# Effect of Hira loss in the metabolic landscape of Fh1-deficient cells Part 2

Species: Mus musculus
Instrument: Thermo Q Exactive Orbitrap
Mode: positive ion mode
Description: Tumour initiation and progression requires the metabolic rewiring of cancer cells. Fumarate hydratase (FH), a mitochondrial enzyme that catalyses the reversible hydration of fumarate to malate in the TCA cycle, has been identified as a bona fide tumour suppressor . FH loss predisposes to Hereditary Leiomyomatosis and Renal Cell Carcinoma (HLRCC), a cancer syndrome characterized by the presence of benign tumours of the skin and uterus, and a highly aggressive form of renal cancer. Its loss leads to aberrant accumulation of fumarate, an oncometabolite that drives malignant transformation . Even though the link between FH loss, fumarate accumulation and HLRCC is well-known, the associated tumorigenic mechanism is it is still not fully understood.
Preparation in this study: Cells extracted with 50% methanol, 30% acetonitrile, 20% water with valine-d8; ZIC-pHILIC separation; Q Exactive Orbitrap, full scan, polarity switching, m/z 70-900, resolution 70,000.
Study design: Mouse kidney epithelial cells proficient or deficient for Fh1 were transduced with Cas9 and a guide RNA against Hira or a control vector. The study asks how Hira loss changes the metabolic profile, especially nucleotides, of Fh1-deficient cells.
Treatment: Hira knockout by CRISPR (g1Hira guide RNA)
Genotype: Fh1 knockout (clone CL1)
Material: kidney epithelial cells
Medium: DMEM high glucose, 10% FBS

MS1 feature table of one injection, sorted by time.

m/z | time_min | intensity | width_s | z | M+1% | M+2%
228.097 | 11.78 | 2.3e5 | 6 | - | - | -
770.927 | 11.78 | 2.0e5 | 14 | - | - | -
111.066 | 11.78 | 1.9e5 | 23 | - | - | -
771.157 | 11.78 | 1.7e5 | 11 | - | - | -
251.069 | 11.80 | 1.3e6 | 11 | 1 | 13 | -
120.065 | 11.80 | 9.7e5 | 24 | - | - | -
349.117 | 11.80 | 9.6e5 | 50 | - | - | -
559.158 | 11.80 | 6.8e5 | 20 | - | - | -
184.098 | 11.80 | 6.0e5 | 10 | - | - | -
507.152 | 11.80 | 4.6e5 | 7 | - | - | -
839.526 | 11.80 | 3.7e5 | 10 | - | - | -
302.063 | 11.80 | 3.1e5 | 16 | - | - | -
289.162 | 11.80 | 3.0e5 | 9 | - | - | -
306.075 | 11.80 | 2.9e5 | 12 | - | - | -
315.080 | 11.80 | 2.8e5 | 14 | - | - | -
171.076 | 11.80 | 2.7e5 | 31 | - | - | -
284.053 | 11.80 | 2.7e5 | 7 | - | - | -
895.458 | 11.80 | 1.8e5 | 14 | - | - | -
168.069 | 11.80 | 1.7e5 | 17 | - | - | -
564.358 | 11.80 | 1.4e5 | 11 | - | - | -
77.022 | 11.80 | 1.4e5 | 5 | - | - | -
767.336 | 11.82 | 8.3e5 | 12 | - | - | -
212.106 | 11.82 | 7.4e5 | 45 | - | - | -
106.050 | 11.82 | 4.0e5 | 10 | - | - | -
895.563 | 11.82 | 3.7e5 | 7 | - | - | -
315.059 | 11.82 | 3.4e5 | 9 | - | - | -
233.059 | 11.82 | 2.6e5 | 10 | - | - | -
188.175 | 11.82 | 1.9e5 | 36 | - | - | -
247.048 | 11.82 | 1.7e5 | 30 | - | - | -
259.092 | 11.82 | 1.7e5 | 6 | - | - | -
101.071 | 11.82 | 1.6e5 | 27 | - | - | -
76.021 | 11.82 | 1.6e5 | 7 | - | - | -
187.071 | 11.85 | 7.2e5 | 6 | - | - | -
235.092 | 11.85 | 6.3e5 | 14 | - | - | -
212.103 | 11.85 | 6.2e5 | 34 | - | - | -
213.094 | 11.85 | 5.6e5 | 46 | - | - | -
536.165 | 11.85 | 2.1e5 | 31 | - | - | -
74.060 | 11.85 | 1.9e5 | 39 | - | - | -
256.165 | 11.85 | 1.8e5 | 6 | - | - | -
184.043 | 11.85 | 1.6e5 | 12 | - | - | -
293.098 | 11.87 | 1.2e6 | 7 | - | - | -
98.984 | 11.87 | 8.5e5 | 16 | - | - | -
767.104 | 11.87 | 5.3e5 | 20 | - | - | -
689.049 | 11.87 | 4.4e5 | 22 | - | - | -
746.384 | 11.87 | 4.1e5 | 11 | - | - | -
519.127 | 11.87 | 3.7e5 | 12 | - | - | -
212.081 | 11.87 | 3.2e5 | 30 | - | - | -
347.169 | 11.87 | 2.7e5 | 27 | - | - | -
184.102 | 11.87 | 2.0e5 | 10 | - | - | -
259.113 | 11.87 | 1.6e5 | 19 | - | - | -
222.170 | 11.87 | 1.4e5 | 16 | - | - | -
814.239 | 11.89 | 4.2e5 | 6 | - | - | -
814.328 | 11.89 | 3.7e5 | 10 | - | - | -
184.050 | 11.89 | 3.3e5 | 14 | - | - | -
184.143 | 11.89 | 3.2e5 | 15 | - | - | -
257.149 | 11.89 | 3.1e5 | 20 | - | - | -
851.120 | 11.89 | 2.1e5 | 19 | - | - | -
158.154 | 11.89 | 2.1e5 | 36 | - | - | -
127.087 | 11.89 | 1.5e5 | 36 | - | - | -
819.124 | 11.91 | 9.0e5 | 9 | 1 | 28 | -
144.065 | 11.91 | 6.5e5 | 9 | - | - | -
423.079 | 11.91 | 5.6e5 | 7 | - | - | -
814.055 | 11.91 | 5.2e5 | 14 | - | - | -
405.009 | 11.91 | 4.8e5 | 11 | - | - | -
168.065 | 11.91 | 4.0e5 | 9 | - | - | -
187.080 | 11.91 | 2.0e5 | 6 | - | - | -
279.686 | 11.91 | 2.0e5 | 14 | - | - | -
191.111 | 11.91 | 2.0e5 | 41 | - | - | -
791.153 | 11.91 | 1.9e5 | 10 | - | - | -
365.207 | 11.91 | 1.5e5 | 16 | - | - | -
422.036 | 11.93 | 7.9e5 | 10 | - | - | -
831.447 | 11.93 | 6.9e5 | 6 | - | - | -
395.109 | 11.93 | 5.3e5 | 10 | - | - | -
415.174 | 11.93 | 4.9e5 | 6 | - | - | -
126.055 | 11.93 | 2.3e5 | 9 | - | - | -
216.014 | 11.93 | 2.2e5 | 10 | - | - | -
212.087 | 11.95 | 6.7e5 | 39 | - | - | -
688.816 | 11.95 | 3.1e5 | 14 | - | - | -
841.105 | 11.95 | 3.0e5 | 10 | - | - | -
174.992 | 11.95 | 2.8e5 | 369 | - | - | -
184.097 | 11.95 | 2.7e5 | 6 | - | - | -
234.025 | 11.95 | 2.4e5 | 12 | - | - | -
164.067 | 11.95 | 1.9e5 | 44 | - | - | -
100.112 | 11.95 | 1.8e5 | 41 | - | - | -
208.163 | 11.95 | 1.7e5 | 15 | - | - | -
96.044 | 11.95 | 1.4e5 | 6 | - | - | -
224.128 | 11.95 | 1.3e5 | 17 | - | - | -
264.047 | 11.95 | 1.2e5 | 9 | - | - | -
630.070 | 11.97 | 8.3e5 | 15 | 1 | 27 | -
104.103 | 11.97 | 8.1e5 | 6 | - | - | -
324.059 | 11.97 | 7.7e5 | 10 | - | - | -
688.892 | 11.97 | 3.1e5 | 12 | - | - | -
112.051 | 11.97 | 3.0e5 | 9 | - | - | -
212.109 | 11.97 | 2.6e5 | 32 | - | - | -
212.011 | 11.97 | 2.3e5 | 22 | - | - | -
99.055 | 11.97 | 1.5e5 | 46 | - | - | -
292.103 | 11.97 | 1.3e5 | 5 | - | - | -
191.128 | 11.97 | 1.3e5 | 11 | - | - | -
394.189 | 11.97 | 1.3e5 | 15 | - | - | -
767.028 | 11.99 | 3.6e5 | 22 | - | - | -
